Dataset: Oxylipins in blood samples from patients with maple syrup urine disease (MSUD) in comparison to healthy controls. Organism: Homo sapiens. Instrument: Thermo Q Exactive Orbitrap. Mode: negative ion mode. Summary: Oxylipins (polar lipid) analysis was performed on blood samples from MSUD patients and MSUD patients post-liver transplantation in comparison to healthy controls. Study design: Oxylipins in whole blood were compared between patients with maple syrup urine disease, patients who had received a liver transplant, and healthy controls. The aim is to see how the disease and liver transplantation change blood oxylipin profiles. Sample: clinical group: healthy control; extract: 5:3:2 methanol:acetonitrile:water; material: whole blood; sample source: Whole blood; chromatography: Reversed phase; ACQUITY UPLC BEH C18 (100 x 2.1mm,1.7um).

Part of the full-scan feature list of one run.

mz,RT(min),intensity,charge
284.925,0.60,3.5e5,-
354.841,0.60,2.9e5,-
370.884,0.60,2.5e5,-
130.956,0.60,2.0e5,-
286.922,0.60,1.7e5,-
203.057,0.60,1.2e5,-
120.954,0.60,5.1e5,-
270.880,0.60,4.6e5,-
156.998,0.60,4.5e5,-
238.932,0.60,4.4e5,-
218.982,0.60,4.2e5,-
270.992,0.60,3.7e5,-
186.917,0.60,2.9e5,-
232.910,0.60,2.8e5,-
122.951,0.60,2.3e5,-
203.004,0.61,4.6e5,-
328.839,0.61,4.1e5,-
246.874,0.61,4.0e5,-
330.836,0.61,3.1e5,-
346.810,0.61,2.9e5,-
262.848,0.61,3.7e5,-
344.812,0.61,3.4e5,-
304.833,0.61,3.3e5,-
192.975,0.61,3.1e5,-
318.512,0.61,2.8e5,-
276.825,0.61,2.4e5,-
211.001,0.61,2.3e5,-
402.771,0.61,2.2e5,-
213.049,0.61,2.1e5,-
244.877,0.62,5.4e5,-
606.075,0.62,4.5e5,-
604.071,0.62,3.9e5,-
308.916,0.62,3.7e5,-
209.066,0.62,3.6e5,-
146.969,0.62,3.5e5,-
444.933,0.62,3.1e5,-
176.935,0.62,2.5e5,-
352.755,0.62,2.5e5,-
392.878,0.62,2.3e5,-
332.928,0.62,2.3e5,-
241.012,0.62,2.1e5,-
380.016,0.62,2.0e5,-
408.851,0.62,3.6e5,-
304.906,0.62,3.2e5,-
472.756,0.62,3.1e5,-
246.941,0.62,3.0e5,-
112.922,0.62,3.0e5,-
742.069,0.62,2.9e5,-
448.005,0.62,2.6e5,-
203.103,0.62,2.4e5,-
208.953,0.62,2.3e5,-
482.784,0.62,2.0e5,-
261.073,0.63,4.6e5,-
464.908,0.63,4.0e5,-
671.084,0.63,3.4e5,-
382.849,0.63,3.3e5,-
376.976,0.63,3.2e5,-
354.061,0.63,2.9e5,-
155.065,0.63,2.8e5,-
172.829,0.63,2.6e5,-
612.772,0.63,2.4e5,-
478.701,0.63,2.3e5,-
627.140,0.63,2.3e5,-
654.938,0.63,1.9e5,-
357.030,0.63,4.9e5,-
448.933,0.63,4.1e5,-
665.095,0.63,4.0e5,-
434.904,0.63,3.6e5,-
145.037,0.63,3.4e5,-
506.892,0.63,2.7e5,-
275.018,0.63,2.7e5,-
703.050,0.63,2.6e5,-
261.039,0.63,2.6e5,-
543.945,0.63,2.5e5,-
164.071,0.63,2.2e5,-
159.113,0.63,2.1e5,-
456.782,0.63,2.1e5,-
180.921,0.63,1.7e5,-
449.000,0.64,5.2e5,-
681.069,0.64,4.9e5,-
522.866,0.64,4.7e5,-
393.006,0.64,4.5e5,-
538.840,0.64,4.5e5,-
168.835,0.64,4.5e5,-
516.858,0.64,4.4e5,-
596.798,0.64,4.4e5,-
466.939,0.64,4.3e5,-
430.962,0.64,4.1e5,-
414.797,0.64,3.9e5,-
536.842,0.64,3.8e5,-
504.895,0.64,3.8e5,-
386.870,0.64,3.8e5,-
180.930,0.64,3.7e5,-
659.087,0.64,3.5e5,-
527.971,0.64,3.4e5,-
164.947,0.64,3.4e5,-
392.950,0.64,3.4e5,-
463.978,0.64,3.2e5,-
422.970,0.64,3.1e5,-
697.043,0.64,2.9e5,-
578.827,0.64,2.9e5,-
464.973,0.64,2.7e5,-
450.878,0.64,2.6e5,-
394.948,0.64,2.4e5,-
590.791,0.64,2.3e5,-
400.820,0.64,2.3e5,-
687.054,0.64,2.3e5,-
187.072,0.64,2.1e5,-
116.070,0.64,1.9e5,-
598.796,0.64,1.8e5,-
514.861,0.64,4.8e5,-
580.824,0.64,3.9e5,-
164.956,0.64,3.8e5,-
654.758,0.64,3.6e5,-
670.732,0.64,3.6e5,-
444.954,0.64,3.1e5,-
338.778,0.64,2.8e5,-
387.115,0.64,2.4e5,-
186.078,0.64,2.4e5,-
392.743,0.64,2.4e5,-
478.884,0.64,2.3e5,-
154.918,0.64,2.2e5,-
431.141,0.64,2.2e5,-
170.892,0.64,2.1e5,-
276.845,0.64,2.0e5,-
163.027,0.64,1.8e5,-
334.784,0.65,4.8e5,-
574.817,0.65,4.5e5,-
462.928,0.65,4.1e5,-
250.843,0.65,3.7e5,-
572.820,0.65,3.6e5,-
190.038,0.65,3.1e5,-
468.936,0.65,3.1e5,-
502.882,0.65,3.0e5,-
426.980,0.65,2.9e5,-
594.800,0.65,2.8e5,-
242.923,0.65,2.6e5,-
410.713,0.65,2.3e5,-
220.871,0.65,2.1e5,-
668.734,0.65,1.9e5,-
478.902,0.65,5.2e5,-
113.023,0.65,5.0e5,-
458.928,0.65,4.3e5,-
402.681,0.65,4.0e5,-
394.739,0.65,3.9e5,-
542.870,0.65,3.8e5,-
266.817,0.65,3.2e5,-
560.841,0.65,3.1e5,-
143.034,0.65,3.0e5,-
173.986,0.65,3.0e5,-
371.024,0.65,2.8e5,-
470.669,0.65,2.7e5,-
540.872,0.65,2.6e5,-
468.672,0.65,2.6e5,-
168.027,0.65,2.6e5,-
322.804,0.65,2.6e5,-
406.996,0.65,2.5e5,-
648.750,0.65,2.5e5,-
656.755,0.65,2.4e5,-
452.698,0.65,2.3e5,-
181.071,0.65,2.3e5,-
576.815,0.65,2.2e5,-
218.874,0.65,2.0e5,-
378.765,0.65,2.0e5,-
192.863,0.65,1.9e5,-
501.889,0.65,1.9e5,-
154.897,0.66,5.0e5,-
101.023,0.66,4.3e5,-
254.817,0.66,3.6e5,-
632.776,0.66,3.0e5,-
203.995,0.66,2.9e5,-
212.020,0.66,2.1e5,-
266.796,0.67,4.7e5,-
296.801,0.67,3.6e5,-
219.978,0.67,3.5e5,-
382.714,0.67,3.0e5,-
270.791,0.67,2.6e5,-
634.774,0.67,2.5e5,-
616.803,0.67,2.1e5,-
183.035,0.67,2.1e5,-
268.793,0.67,5.1e5,-
292.807,0.67,4.6e5,-
104.034,0.67,4.2e5,-
226.949,0.67,3.3e5,-
518.599,0.67,3.2e5,-
176.889,0.67,3.1e5,-
330.747,0.67,3.0e5,-
142.914,0.67,2.8e5,-
516.886,0.67,2.8e5,-
400.705,0.67,2.6e5,-
456.647,0.67,2.5e5,-
238.842,0.67,2.3e5,-
252.840,0.67,2.3e5,-
230.064,0.67,2.0e5,-
384.711,0.68,5.3e5,-
400.684,0.68,5.3e5,-
386.708,0.68,5.1e5,-
378.723,0.68,5.0e5,-
188.020,0.68,3.9e5,-
340.729,0.68,3.6e5,-
442.669,0.68,3.4e5,-
534.573,0.68,3.3e5,-
160.914,0.68,3.2e5,-
344.723,0.68,3.1e5,-
368.737,0.68,3.1e5,-
474.616,0.68,3.1e5,-
532.576,0.68,3.0e5,-
326.772,0.68,2.8e5,-
372.776,0.68,2.6e5,-
202.041,0.68,2.6e5,-
410.624,0.68,2.6e5,-
536.570,0.68,2.5e5,-
462.638,0.68,2.5e5,-
436.682,0.68,2.4e5,-
287.052,0.68,2.4e5,-
394.698,0.68,2.3e5,-
288.817,0.68,2.3e5,-
541.135,0.68,2.3e5,-
342.746,0.68,2.2e5,-
286.820,0.68,2.2e5,-
324.775,0.68,2.1e5,-
454.653,0.68,1.8e5,-
674.407,0.68,5.3e5,-
172.898,0.68,4.8e5,-
241.960,0.68,4.6e5,-
406.630,0.68,4.6e5,-
218.994,0.68,4.4e5,-
458.643,0.68,4.3e5,-
217.038,0.68,4.1e5,-
246.785,0.68,3.8e5,-
262.759,0.68,3.7e5,-
356.711,0.68,3.7e5,-
401.991,0.68,3.6e5,-
362.702,0.68,3.6e5,-
161.993,0.68,3.5e5,-
482.560,0.68,3.5e5,-
430.643,0.68,3.4e5,-
270.798,0.68,3.3e5,-
176.009,0.68,3.2e5,-
380.721,0.68,3.1e5,-
462.591,0.68,2.9e5,-
132.885,0.68,2.9e5,-
730.369,0.68,2.8e5,-
417.965,0.68,2.8e5,-
398.687,0.68,2.7e5,-
360.752,0.68,2.7e5,-
320.765,0.68,2.6e5,-
748.339,0.68,2.5e5,-
516.602,0.68,2.5e5,-
253.023,0.68,2.5e5,-
470.580,0.68,2.4e5,-
592.532,0.68,2.0e5,-
370.734,0.68,2.0e5,-
342.735,0.68,1.9e5,-
408.627,0.69,5.4e5,-
210.842,0.69,5.4e5,-
600.474,0.69,5.3e5,-
672.410,0.69,5.1e5,-
580.505,0.69,5.0e5,-
538.521,0.69,5.0e5,-
542.516,0.69,4.6e5,-
446.617,0.69,4.2e5,-
460.641,0.69,4.1e5,-
676.404,0.69,4.1e5,-
322.715,0.69,4.0e5,-
182.946,0.69,3.9e5,-
528.539,0.69,3.7e5,-
199.936,0.69,3.6e5,-
370.779,0.69,3.5e5,-
454.606,0.69,3.5e5,-
596.480,0.69,3.4e5,-
378.089,0.69,3.4e5,-
480.562,0.69,3.2e5,-
444.666,0.69,3.1e5,-
716.391,0.69,3.0e5,-
376.726,0.69,2.9e5,-
352.807,0.69,2.8e5,-
239.077,0.69,2.7e5,-
210.065,0.69,2.7e5,-
306.741,0.69,2.6e5,-
253.999,0.69,2.5e5,-
452.656,0.69,2.4e5,-
690.381,0.69,2.4e5,-
338.689,0.69,2.2e5,-
160.940,0.69,2.1e5,-
380.673,0.69,2.1e5,-
692.378,0.69,2.1e5,-
714.394,0.69,2.1e5,-
368.781,0.69,2.1e5,-
734.363,0.69,2.0e5,-
296.845,0.69,2.0e5,-
700.416,0.69,1.9e5,-
208.953,0.69,1.8e5,-
305.064,0.69,1.8e5,-
540.518,0.69,5.3e5,-
288.769,0.69,5.2e5,-
268.801,0.69,4.7e5,-
208.845,0.69,4.6e5,-
183.962,0.69,4.1e5,-
205.017,0.69,3.9e5,-
304.791,0.69,3.6e5,-
354.804,0.69,3.4e5,-
670.413,0.69,3.4e5,-
184.944,0.69,3.4e5,-
189.066,0.69,3.3e5,-
199.022,0.69,3.1e5,-
201.124,0.69,3.1e5,-
602.471,0.69,3.1e5,-
614.451,0.69,3.0e5,-
206.001,0.69,3.0e5,-
520.550,0.69,2.9e5,-
189.004,0.69,2.9e5,-
616.448,0.69,2.7e5,-
544.513,0.69,2.7e5,-
662.428,0.69,2.7e5,-
230.810,0.69,2.6e5,-
257.935,0.69,2.5e5,-
253.010,0.69,2.5e5,-
114.893,0.69,2.5e5,-
688.384,0.69,2.4e5,-
253.093,0.69,2.3e5,-
130.050,0.69,2.1e5,-
201.967,0.69,1.9e5,-
646.453,0.69,1.9e5,-
492.596,0.70,5.3e5,-
642.459,0.70,5.2e5,-
660.430,0.70,4.8e5,-
566.528,0.70,4.3e5,-
267.073,0.70,4.0e5,-
197.067,0.70,3.9e5,-
654.439,0.70,3.8e5,-
224.979,0.70,3.7e5,-
586.497,0.70,3.4e5,-
644.456,0.70,3.3e5,-
494.594,0.70,3.2e5,-
512.564,0.70,3.2e5,-
504.576,0.70,3.1e5,-
564.531,0.70,3.0e5,-
626.483,0.70,2.8e5,-
732.366,0.70,2.7e5,-
212.839,0.70,2.7e5,-
416.667,0.70,2.7e5,-
570.523,0.70,2.4e5,-
204.941,0.70,2.1e5,-
438.679,0.70,2.1e5,-
238.025,0.70,2.0e5,-
245.114,0.70,1.8e5,-
407.758,0.70,1.8e5,-
243.958,0.70,1.8e5,-
168.017,0.70,5.4e5,-
367.105,0.70,5.1e5,-
568.526,0.70,3.7e5,-
490.599,0.70,3.5e5,-
288.966,0.70,3.4e5,-
266.806,0.70,3.2e5,-
418.665,0.70,3.0e5,-
308.099,0.70,2.9e5,-
638.464,0.70,2.9e5,-
405.761,0.70,2.7e5,-
389.787,0.70,2.5e5,-
290.963,0.70,2.4e5,-
315.893,0.70,2.4e5,-
212.002,0.70,2.2e5,-
364.747,0.70,2.1e5,-
272.992,0.70,1.9e5,-
329.832,0.70,1.6e5,-
217.047,0.71,4.0e5,-
362.749,0.71,3.9e5,-
204.994,0.71,3.6e5,-
190.054,0.71,3.6e5,-
242.080,0.71,2.9e5,-
288.120,0.71,2.6e5,-
225.986,0.71,2.4e5,-
281.036,0.71,2.1e5,-
125.017,0.71,1.9e5,-
125.000,0.71,1.8e5,-
326.110,0.71,1.6e5,-
111.007,0.71,3.0e5,-
320.062,0.71,2.8e5,-
292.073,0.71,2.4e5,-
364.895,0.71,2.3e5,-
418.112,0.71,1.9e5,-
305.045,0.71,1.7e5,-
144.044,0.71,1.6e5,-
173.008,0.72,3.3e5,-
130.943,0.72,1.9e5,-
671.083,0.72,1.8e5,-
212.886,0.72,1.6e5,-
197.055,0.72,1.5e5,-
259.931,0.72,1.2e5,-
140.011,0.72,5.2e5,-
162.838,0.72,4.0e5,-
228.860,0.72,3.1e5,-
157.036,0.72,2.6e5,-
178.858,0.72,2.5e5,-
173.004,0.72,2.3e5,-
364.119,0.72,1.5e5,-
160.841,0.73,4.0e5,-
244.835,0.73,2.9e5,-
236.077,0.73,2.5e5,-
